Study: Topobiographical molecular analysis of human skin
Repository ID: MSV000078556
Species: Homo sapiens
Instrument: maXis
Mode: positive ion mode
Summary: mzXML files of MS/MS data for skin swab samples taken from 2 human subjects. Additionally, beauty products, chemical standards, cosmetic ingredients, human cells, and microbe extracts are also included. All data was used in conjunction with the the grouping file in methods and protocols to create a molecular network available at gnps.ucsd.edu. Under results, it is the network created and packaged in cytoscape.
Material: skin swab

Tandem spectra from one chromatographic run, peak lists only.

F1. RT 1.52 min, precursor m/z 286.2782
Peak m/z	norm. int.
103.076	6528
109.099	3636
111.116	3471
117.092	4298
125.096	5539
163.148	4876
173.156	4379
201.183	8842
243.231	3884
286.282	9999

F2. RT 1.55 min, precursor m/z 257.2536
Peak m/z	norm. int.
95.084	3596
101.059	4221
103.075	8518
117.092	9999
131.109	4689
135.117	5237
149.132	4298
159.137	4298
163.144	4298
187.167	3830

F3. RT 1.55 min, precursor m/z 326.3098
Peak m/z	norm. int.
109.101	676
117.092	725
123.114	692
125.095	659
135.115	576
249.256	576
267.269	1268
285.278	9999
286.282	2553
303.289	2191

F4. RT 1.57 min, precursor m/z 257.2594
Peak m/z	norm. int.
97.103	3085
103.074	9999
117.091	5374
122.101	2743
131.105	4456
145.120	3371
149.131	2914
153.127	3315
213.925	3486
237.221	4170

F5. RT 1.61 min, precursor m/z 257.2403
Peak m/z	norm. int.
97.100	5385
103.074	8465
117.091	9999
121.099	6732
139.111	5292
145.122	6254
149.134	5868
173.150	6923
187.168	5292
219.210	5000

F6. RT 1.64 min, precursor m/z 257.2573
Peak m/z	norm. int.
103.076	9999
109.098	2868
111.077	2941
117.092	5294
131.104	3454
135.114	3162
139.110	2868
187.170	3015
219.209	4264
237.222	3162

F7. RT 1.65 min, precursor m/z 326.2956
Peak m/z	norm. int.
109.101	887
123.116	1164
133.085	730
209.186	789
261.247	710
267.267	2268
285.278	9999
286.281	3313
303.290	2978
304.292	848

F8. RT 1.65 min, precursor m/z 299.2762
Peak m/z	norm. int.
103.076	687
123.117	763
173.155	865
201.181	840
239.236	1628
257.247	9999
258.249	4453
259.253	967
275.259	1959
276.259	840

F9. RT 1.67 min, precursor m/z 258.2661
Peak m/z	norm. int.
95.085	5668
103.075	9999
115.072	5821
117.091	5969
145.123	6117
159.136	7759
187.169	5969
215.202	4028
219.198	4775
237.223	4178

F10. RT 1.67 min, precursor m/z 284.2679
Peak m/z	norm. int.
103.075	4736
117.094	5000
121.099	9208
125.096	9999
139.110	5000
149.130	7631
163.150	5790
167.143	5263
201.185	4868
215.202	5922

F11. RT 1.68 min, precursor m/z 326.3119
Peak m/z	norm. int.
103.075	446
109.100	425
123.116	552
125.132	333
267.268	1911
285.278	9999
286.281	2224
287.285	333
303.289	2231
304.293	673

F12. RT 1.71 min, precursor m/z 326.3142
Peak m/z	norm. int.
101.058	500
103.075	600
111.117	438
187.165	562
267.267	975
268.272	537
285.278	9999
286.280	2075
303.288	2037
304.289	962

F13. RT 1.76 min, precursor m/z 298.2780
Peak m/z	norm. int.
109.102	923
123.119	878
139.147	586
221.242	608
239.235	2634
257.246	9999
258.249	3086
259.257	653
275.257	2004
276.262	1239

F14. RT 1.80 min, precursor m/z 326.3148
Peak m/z	norm. int.
95.086	714
109.103	767
123.114	592
165.163	697
183.205	627
267.270	923
285.278	9999
286.281	1603
303.286	2839
304.291	854

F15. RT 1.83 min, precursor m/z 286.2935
Peak m/z	norm. int.
95.085	3654
103.075	9999
117.091	9518
121.100	6059
139.110	4616
149.131	5864
163.133	3748
201.185	4808
215.201	7405
247.241	3846

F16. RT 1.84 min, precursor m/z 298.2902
Peak m/z	norm. int.
103.076	1011
123.115	1067
177.091	731
216.203	731
239.235	2585
257.245	9999
258.248	2275
259.248	871
275.256	2837
276.265	731

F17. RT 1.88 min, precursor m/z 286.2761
Peak m/z	norm. int.
103.074	9999
123.116	4098
125.093	4459
135.116	5664
139.113	4098
149.132	4698
163.147	5664
195.176	4218
201.181	6510
247.234	4579

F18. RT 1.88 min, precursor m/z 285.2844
Peak m/z	norm. int.
103.075	9999
117.090	7143
121.100	3776
125.096	5000
149.130	4083
173.154	4799
187.166	6738
201.186	6636
233.211	4799
248.242	4897

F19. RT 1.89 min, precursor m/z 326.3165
Peak m/z	norm. int.
123.116	839
125.134	860
153.124	602
247.239	538
267.265	2171
268.276	1420
285.278	9999
286.280	1871
287.290	752
303.288	2644

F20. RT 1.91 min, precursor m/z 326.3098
Peak m/z	norm. int.
95.085	753
109.101	735
111.118	665
125.134	630
139.152	683
187.169	683
267.266	1664
285.277	9999
286.280	998
303.290	1716

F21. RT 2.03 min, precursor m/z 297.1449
Peak m/z	norm. int.
99.087	527
107.086	1224
109.095	527
153.131	485
238.232	506
239.237	2553
257.246	9999
258.251	1666
275.258	3017
276.257	717

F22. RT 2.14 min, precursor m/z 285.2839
Peak m/z	norm. int.
103.075	9999
109.102	3716
131.106	3363
139.111	3363
167.140	3274
173.155	3541
187.165	3541
201.188	4072
215.197	3894
247.236	4778

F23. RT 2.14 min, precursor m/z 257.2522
Peak m/z	norm. int.
103.077	5226
117.045	5680
125.099	5453
135.117	8856
139.112	5907
149.131	5226
159.136	5000
187.179	9999
195.906	5000
219.207	7953

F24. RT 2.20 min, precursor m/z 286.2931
Peak m/z	norm. int.
97.100	9483
103.075	9999
109.101	3204
111.110	3077
139.112	5511
163.146	5257
187.170	5768
215.198	3333
219.193	5511
229.220	3204

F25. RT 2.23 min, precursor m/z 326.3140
Peak m/z	norm. int.
98.106	570
111.114	1010
117.092	674
123.116	596
191.182	699
267.267	1477
285.278	9999
286.277	2073
303.290	2280
304.290	803

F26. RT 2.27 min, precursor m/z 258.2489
Peak m/z	norm. int.
89.058	2678
103.074	9999
109.099	2321
121.101	2618
125.096	2083
135.113	2083
139.109	2558
149.133	2500
237.214	2500
258.251	3688

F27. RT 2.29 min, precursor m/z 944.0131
Peak m/z	norm. int.
217.095	8398
386.976	7997
448.972	7601
483.993	7601
606.968	9999
784.940	7997
941.531	9597
942.275	7601

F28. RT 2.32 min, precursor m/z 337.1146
Peak m/z	norm. int.
218.128	7038
256.268	8522
316.362	9999
318.313	7038
331.216	6299
335.227	5557

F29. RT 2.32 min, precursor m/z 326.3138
Peak m/z	norm. int.
95.085	964
103.074	1047
125.094	771
173.158	937
243.236	661
267.264	937
285.278	9999
286.281	3003
303.288	2976
304.289	2231

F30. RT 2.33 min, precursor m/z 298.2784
Peak m/z	norm. int.
125.096	611
138.129	695
139.111	889
151.150	639
173.155	1000
228.998	666
239.236	1722
257.247	9999
258.248	2221
275.256	2695

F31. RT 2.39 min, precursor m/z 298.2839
Peak m/z	norm. int.
95.085	1166
123.115	1400
149.135	867
173.103	867
201.181	1300
239.237	1933
240.236	1766
257.247	9999
258.250	2167
275.257	5097

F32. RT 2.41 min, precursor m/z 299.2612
Peak m/z	norm. int.
125.129	837
149.133	1103
153.127	798
225.104	912
239.237	2510
257.246	9999
258.249	3459
267.089	912
275.257	4030
276.261	1103

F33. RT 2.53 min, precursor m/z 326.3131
Peak m/z	norm. int.
107.049	1439
109.100	971
167.144	863
179.182	1007
195.200	935
202.099	863
267.267	1763
285.278	9999
286.282	2517
303.291	1655

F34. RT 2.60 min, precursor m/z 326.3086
Peak m/z	norm. int.
95.085	1454
118.094	865
137.131	1246
267.266	2248
267.304	865
285.277	9999
286.281	3252
287.285	1418
303.287	3425
304.291	1799

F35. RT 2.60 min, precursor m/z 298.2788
Peak m/z	norm. int.
123.115	1223
177.147	734
187.168	1315
219.210	887
239.088	1651
239.236	2905
257.245	9999
258.251	3669
275.253	2324
293.289	734

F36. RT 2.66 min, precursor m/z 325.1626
Peak m/z	norm. int.
109.098	561
123.117	619
247.252	580
267.157	657
267.268	1799
268.270	1044
285.278	9999
286.280	2263
303.287	1354
304.287	542

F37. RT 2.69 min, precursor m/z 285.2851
Peak m/z	norm. int.
97.102	8721
121.099	7231
135.115	5956
137.140	5533
143.112	5533
159.138	6595
167.145	9787
173.151	9999
187.172	7443
283.159	6383

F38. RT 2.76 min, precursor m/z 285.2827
Peak m/z	norm. int.
103.075	9999
117.096	6055
121.098	4225
139.111	7183
177.165	5350
199.201	4788
201.185	4647
209.043	3941
219.191	8305
247.240	4505

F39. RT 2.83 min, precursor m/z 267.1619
Peak m/z	norm. int.
109.097	8399
121.099	5199
125.058	5199
128.059	4200
134.958	5000
197.130	4600
219.095	5000
225.110	4400
249.112	9999
250.108	4600

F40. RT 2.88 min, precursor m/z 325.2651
Peak m/z	norm. int.
125.135	546
151.077	756
163.133	1282
164.158	609
166.169	525
230.221	525
267.267	1806
285.278	9999
286.280	2164
303.288	2080

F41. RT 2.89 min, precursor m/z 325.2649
Peak m/z	norm. int.
103.072	1461
107.046	1011
107.066	1011
109.104	2059
163.132	1947
267.269	2959
285.278	9999
286.281	2135
303.289	1648
323.145	936

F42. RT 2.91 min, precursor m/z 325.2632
Peak m/z	norm. int.
109.101	1114
163.132	4084
164.137	1015
215.198	1139
267.264	1683
268.268	1163
285.278	9999
286.280	1708
303.291	2153
304.292	1337

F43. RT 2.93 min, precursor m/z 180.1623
Peak m/z	norm. int.
107.070	5751
126.041	850
133.061	623
145.018	878
146.056	623
154.073	1332
160.093	623
163.026	765
163.132	9999
164.138	1557

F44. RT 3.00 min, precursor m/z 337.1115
Peak m/z	norm. int.
143.096	6998
163.070	5751
225.154	5996
245.165	5751
250.149	6247
293.242	5250
295.193	5250
313.212	5250
335.130	5498
335.181	9999

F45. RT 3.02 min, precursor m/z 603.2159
Peak m/z	norm. int.
180.064	742
186.114	707
194.080	813
197.074	1201
235.088	778
257.176	848
272.094	813
309.122	813
362.862	813
603.208	9999

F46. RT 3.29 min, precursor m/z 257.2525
Peak m/z	norm. int.
103.075	9999
117.092	8909
131.106	5998
145.120	8001
146.130	4363
153.130	7454
163.148	4908
173.152	4728
198.077	5091
221.121	6363

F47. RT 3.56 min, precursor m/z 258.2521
Peak m/z	norm. int.
93.070	2666
95.085	2334
103.073	2223
107.081	2777
125.092	2556
139.105	2556
241.129	2888
246.056	2666
247.074	2888
258.249	9999

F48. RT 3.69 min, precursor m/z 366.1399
Peak m/z	norm. int.
189.099	2051
265.159	2393
320.046	1966
345.223	1453
351.205	2051
357.233	1966
364.215	1624
366.140	9999

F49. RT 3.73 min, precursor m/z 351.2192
Peak m/z	norm. int.
103.076	9999
147.100	5559
151.096	6666
183.099	6389
191.124	6389
265.094	5559
287.129	5835
294.138	5559
309.136	5559
315.213	6666

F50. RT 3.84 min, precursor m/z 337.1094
Peak m/z	norm. int.
143.997	4038
152.058	4421
161.997	4038
179.001	3846
183.977	3846
218.874	4804
251.156	4613
314.061	4804
335.180	9999
335.224	5574

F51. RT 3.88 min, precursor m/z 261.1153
Peak m/z	norm. int.
165.094	7665
172.991	7665
178.993	6664
181.074	7333
203.033	8329
203.061	8329
205.120	6332
242.142	6996
259.123	8329
259.252	9999

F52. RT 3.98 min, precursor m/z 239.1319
Peak m/z	norm. int.
93.068	836
105.032	4509
123.118	800
124.128	763
163.075	9999
164.075	1418
186.934	945
200.198	836
219.201	836
226.945	836

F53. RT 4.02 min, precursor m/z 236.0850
Peak m/z	norm. int.
105.032	4634
123.117	3331
125.034	3331
155.070	4781
163.076	9999
182.041	3186
185.927	3476
191.135	3186
214.084	7241
223.071	3910

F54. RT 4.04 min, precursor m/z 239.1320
Peak m/z	norm. int.
105.033	2109
109.099	1037
117.090	843
123.116	967
163.075	9999
164.078	1388
174.984	475
191.174	475
197.019	439
217.095	475

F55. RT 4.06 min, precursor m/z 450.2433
Peak m/z	norm. int.
111.043	435
127.078	334
155.072	543
389.182	442
391.061	326
433.208	9999
434.209	2384
435.210	1071
448.287	411

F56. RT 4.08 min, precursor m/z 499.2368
Peak m/z	norm. int.
131.090	640
257.241	741
261.109	9999
262.113	1582
273.098	640
311.293	1145
312.303	875
319.245	741
321.171	707
324.225	640

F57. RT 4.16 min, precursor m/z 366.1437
Peak m/z	norm. int.
185.117	2695
218.139	2583
292.979	1909
359.245	2583
366.140	9999

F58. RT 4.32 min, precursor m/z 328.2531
Peak m/z	norm. int.
141.959	1306
171.105	970
185.149	970
211.993	970
242.108	1008
267.265	1754
269.175	5522
285.277	9999
286.279	2837
303.289	3469

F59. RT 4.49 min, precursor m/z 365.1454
Peak m/z	norm. int.
139.065	7501
164.979	6788
165.082	7854
221.086	7141
229.998	8927
243.101	8573
245.227	8214
283.884	7501
342.379	9999
345.262	8927

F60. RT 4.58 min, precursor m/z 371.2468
Peak m/z	norm. int.
154.021	7244
233.211	6550
244.111	9312
330.202	6897
363.214	7931
365.681	6897
369.341	9999

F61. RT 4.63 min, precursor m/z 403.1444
Peak m/z	norm. int.
127.039	5952
171.051	7381
175.084	6193
183.028	9287
211.023	9999
259.063	7622
301.068	7622
330.072	7622
373.091	7622
374.095	6669

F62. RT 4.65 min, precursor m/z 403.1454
Peak m/z	norm. int.
229.037	3859
258.050	4211
259.062	4211
269.046	5963
312.060	5437
313.062	3859
329.069	3859
360.189	4911
373.087	9999
401.320	4385

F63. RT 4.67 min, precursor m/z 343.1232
Peak m/z	norm. int.
105.033	4336
153.019	2352
163.075	9999
164.080	2132
239.070	3161
240.229	7275
256.070	2868
281.081	2646
282.086	3382
285.073	2352

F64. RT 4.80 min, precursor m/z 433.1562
Peak m/z	norm. int.
233.078	4304
289.066	4860
299.055	6662
317.065	9999
327.044	5556
339.047	6249
341.073	5276
345.063	9301
373.136	4167
387.067	6802

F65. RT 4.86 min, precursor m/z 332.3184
Peak m/z	norm. int.
149.058	3083
150.059	872
155.106	779
175.974	779
186.090	685
211.988	1090
270.280	997
314.306	716
316.287	934
332.315	9999

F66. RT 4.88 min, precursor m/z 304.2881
Peak m/z	norm. int.
231.018	1643
244.838	1712
244.938	1848
247.061	1643
255.126	1985
256.259	2259
268.262	2945
285.278	2192
286.273	9999
287.273	3835

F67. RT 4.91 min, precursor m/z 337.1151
Peak m/z	norm. int.
112.966	4229
226.158	4037
235.171	3651
239.234	3651
261.144	4422
291.148	3844
297.064	4422
303.129	4807
303.299	3844
335.215	9999

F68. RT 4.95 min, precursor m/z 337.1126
Peak m/z	norm. int.
107.968	6757
165.041	5947
196.093	6757
199.167	6485
250.121	5947
259.239	5135
261.151	5135
279.193	6219
331.209	7300
335.228	9999

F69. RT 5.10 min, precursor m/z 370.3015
Peak m/z	norm. int.
115.974	5674
146.075	5407
209.186	9999
227.193	5946
258.951	5407
282.174	5407
290.853	5407
315.376	5946
331.221	7028
368.423	5946

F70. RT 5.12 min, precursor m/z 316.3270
Peak m/z	norm. int.
106.082	3293
126.099	2469
149.060	5175
181.980	2469
250.942	2587
274.338	2587
282.278	6822
284.205	2587
300.289	9999
301.290	2706

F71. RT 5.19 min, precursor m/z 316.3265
Peak m/z	norm. int.
105.036	1776
116.072	2524
143.994	3926
149.059	9999
150.061	1589
267.905	2804
279.097	2338
279.223	1963
291.888	1870
298.310	2150

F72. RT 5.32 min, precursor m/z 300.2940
Peak m/z	norm. int.
167.145	721
243.056	751
252.267	1861
257.248	7509
258.248	1982
264.271	1321
275.260	2192
282.278	9999
283.281	2583
298.130	721

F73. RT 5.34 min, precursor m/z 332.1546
Peak m/z	norm. int.
105.032	3078
149.060	9999
150.062	1914
283.114	309

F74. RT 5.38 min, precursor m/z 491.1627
Peak m/z	norm. int.
105.033	1053
149.059	2440
150.062	574
215.021	598
334.096	9999
335.098	669
337.103	646
371.083	933
475.107	742
488.323	789

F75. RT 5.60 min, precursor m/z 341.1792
Peak m/z	norm. int.
105.033	1233
133.066	3466
147.078	1166
161.094	1466
163.074	1866
173.096	2433
191.107	9999
325.140	3432
339.281	1433
341.175	1333

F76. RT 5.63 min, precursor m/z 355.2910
Peak m/z	norm. int.
95.089	873
107.049	836
135.082	1418
147.084	836
161.095	2218
191.106	9999
217.122	909
246.221	1018
323.167	1091
355.286	1672

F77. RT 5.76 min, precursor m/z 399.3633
Peak m/z	norm. int.
109.103	377
296.210	363
296.294	9999
297.297	1815

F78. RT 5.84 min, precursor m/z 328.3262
Peak m/z	norm. int.
149.060	758
209.189	1195
267.263	1428
280.297	904
285.276	3994
286.285	2478
303.287	1575
304.289	875
310.307	9999
311.309	3557

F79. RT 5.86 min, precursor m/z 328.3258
Peak m/z	norm. int.
95.083	734
107.090	673
135.117	1254
280.298	826
283.177	856
285.277	3945
286.277	948
303.289	1529
310.308	9999
311.315	1621

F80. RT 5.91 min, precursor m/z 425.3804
Peak m/z	norm. int.
105.034	396
105.071	339
127.148	354
233.059	339
274.170	368
322.309	9999
323.311	2376
324.318	495
365.131	1230
373.274	453

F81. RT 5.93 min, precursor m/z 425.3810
Peak m/z	norm. int.
99.054	839
116.106	734
176.985	664
182.116	839
264.163	804
267.076	769
322.310	9999
323.314	3391
423.168	699
425.375	1888

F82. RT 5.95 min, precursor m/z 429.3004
Peak m/z	norm. int.
107.088	4490
158.958	4490
182.115	7962
196.096	7142
217.978	4490
246.893	4285
307.244	4285
322.309	4285
323.312	9999
385.207	4490

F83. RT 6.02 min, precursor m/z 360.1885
Peak m/z	norm. int.
105.033	2156
163.075	9999
164.079	1888

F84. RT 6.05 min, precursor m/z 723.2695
Peak m/z	norm. int.
177.115	690
365.137	1348
379.148	659
379.190	690
381.106	9999
382.112	1817
383.109	1817
427.101	690
707.433	721
721.451	878

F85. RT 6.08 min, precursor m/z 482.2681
Peak m/z	norm. int.
97.063	6247
105.032	6247
141.112	6247
163.071	9999
179.007	6247
303.291	6247
395.166	6871
444.088	6247
445.105	6247
480.256	7811

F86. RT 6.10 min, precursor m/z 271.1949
Peak m/z	norm. int.
107.086	5769
127.080	8076
142.078	7307
158.956	9999
163.153	8845
227.178	8076
233.184	9230

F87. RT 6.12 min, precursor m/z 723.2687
Peak m/z	norm. int.
290.843	495
347.055	470
365.136	1188
381.108	9999
382.112	2401
383.113	718
384.109	520
471.352	470
606.208	470
645.264	495

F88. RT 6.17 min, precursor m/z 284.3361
Peak m/z	norm. int.
97.104	9599
101.058	8393
139.124	9200
151.111	8792
171.030	9200
173.150	9200
189.123	8393
206.929	8393
248.249	8792
268.214	9999

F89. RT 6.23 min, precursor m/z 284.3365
Peak m/z	norm. int.
101.058	5714
111.116	7378
121.103	4760
135.115	5714
145.125	4760
177.163	5475
187.168	5475
219.209	9999
229.224	5239
237.098	4760

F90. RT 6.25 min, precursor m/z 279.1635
Peak m/z	norm. int.
121.027	1081
135.117	639
149.022	9999
150.026	2457
152.114	565
169.052	639
179.186	491
205.087	491
223.091	1056
249.068	540

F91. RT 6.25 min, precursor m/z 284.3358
Peak m/z	norm. int.
95.087	9165
103.075	8335
115.074	9999
134.102	8335
141.105	7915
149.133	7915
177.164	7081
191.177	8750
213.879	8750
215.192	8335

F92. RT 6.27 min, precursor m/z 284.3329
Peak m/z	norm. int.
173.147	576
177.144	605
178.170	576
215.201	605
238.877	547
247.238	519
282.044	605
284.331	9999

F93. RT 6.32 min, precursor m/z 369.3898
Peak m/z	norm. int.
119.081	3195
142.073	3056
182.151	3195
243.201	3056
267.264	2916
275.191	3195
324.325	9999
325.322	4860
325.841	3332
367.133	3611

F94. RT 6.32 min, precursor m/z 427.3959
Peak m/z	norm. int.
213.121	476
264.089	499
267.918	431
291.128	521
323.262	476
323.294	476
323.913	567
324.325	9999
325.328	1859
424.871	499

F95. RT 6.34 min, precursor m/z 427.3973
Peak m/z	norm. int.
324.325	9999
325.327	3220

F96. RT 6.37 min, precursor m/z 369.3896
Peak m/z	norm. int.
136.048	1180
172.009	1124
216.955	1124
308.864	1180
311.062	1180
324.327	9999
325.322	1292
327.160	1180
335.243	1236
355.117	1573

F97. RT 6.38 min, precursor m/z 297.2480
Peak m/z	norm. int.
161.095	1376
169.158	1212
183.137	9999
184.142	1584
239.237	1212
251.236	4824
252.240	1189
257.246	4033
258.250	1166
275.255	1701

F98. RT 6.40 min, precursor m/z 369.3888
Peak m/z	norm. int.
104.064	3506
106.039	2726
135.120	3245
144.996	2726
172.985	2726
227.123	4415
239.145	3117
324.327	9999
325.330	3894
355.109	4675

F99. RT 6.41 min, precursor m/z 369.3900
Peak m/z	norm. int.
177.110	7096
227.134	6777
228.129	7420
247.158	7096
261.070	7420
261.263	9360
324.325	8388
325.334	9360
327.198	9999
328.196	8712

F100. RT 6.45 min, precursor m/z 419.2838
Peak m/z	norm. int.
122.015	9520
163.081	9999
356.197	9520
395.237	9520
